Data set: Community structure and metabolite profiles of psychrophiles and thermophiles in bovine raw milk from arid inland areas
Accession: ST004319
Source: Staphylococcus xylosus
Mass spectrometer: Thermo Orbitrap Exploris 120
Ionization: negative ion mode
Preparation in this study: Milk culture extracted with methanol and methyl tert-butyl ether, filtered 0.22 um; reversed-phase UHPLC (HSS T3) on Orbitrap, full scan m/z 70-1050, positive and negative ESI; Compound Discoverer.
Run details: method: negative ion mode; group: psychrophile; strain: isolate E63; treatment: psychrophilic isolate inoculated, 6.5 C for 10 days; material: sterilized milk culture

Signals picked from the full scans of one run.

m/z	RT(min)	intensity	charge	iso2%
466.1261	6.61	5.3e4	-	-
367.3224	6.61	5.3e4	-	-
111.0203	6.61	3.9e4	-	-
614.1452	6.61	1.5e5	-	-
648.0938	6.61	1.3e5	-	-
339.2910	6.61	9.0e4	-	-
950.1802	6.61	7.9e4	-	-
658.1915	6.61	7.4e4	-	-
590.1244	6.61	6.4e4	-	-
509.1711	6.61	6.1e4	-	-
182.9889	6.61	6.0e4	-	-
145.9239	6.61	5.9e4	-	-
482.3338	6.61	4.8e4	-	-
667.3909	6.61	1.0e5	-	-
477.3234	6.61	5.6e4	-	-
411.3852	6.61	5.2e4	-	-
136.8991	6.62	5.6e4	-	-
475.2899	6.62	1.7e5	-	-
803.6253	6.62	7.8e4	-	-
715.1305	6.62	6.8e4	-	-
311.2600	6.62	6.1e4	-	-
493.3397	6.62	5.8e4	-	-
156.9782	6.62	5.6e4	-	-
539.0760	6.63	6.3e4	-	-
616.1443	6.63	4.4e4	-	-
663.4831	6.63	1.4e5	-	-
293.2129	6.63	6.3e4	-	-
577.1850	6.63	4.7e4	-	-
353.3067	6.64	1.5e5	-	-
327.2548	6.64	1.2e5	-	-
773.0536	6.64	7.5e4	-	-
521.1754	6.64	6.5e4	-	-
650.0914	6.64	8.9e4	-	-
473.1712	6.64	7.0e4	-	-
346.2754	6.64	6.8e4	-	-
239.1294	6.64	6.5e4	-	-
718.1581	6.64	6.2e4	-	-
907.1881	6.64	5.6e4	-	-
612.1166	6.64	5.2e4	-	-
453.1137	6.64	4.8e4	-	-
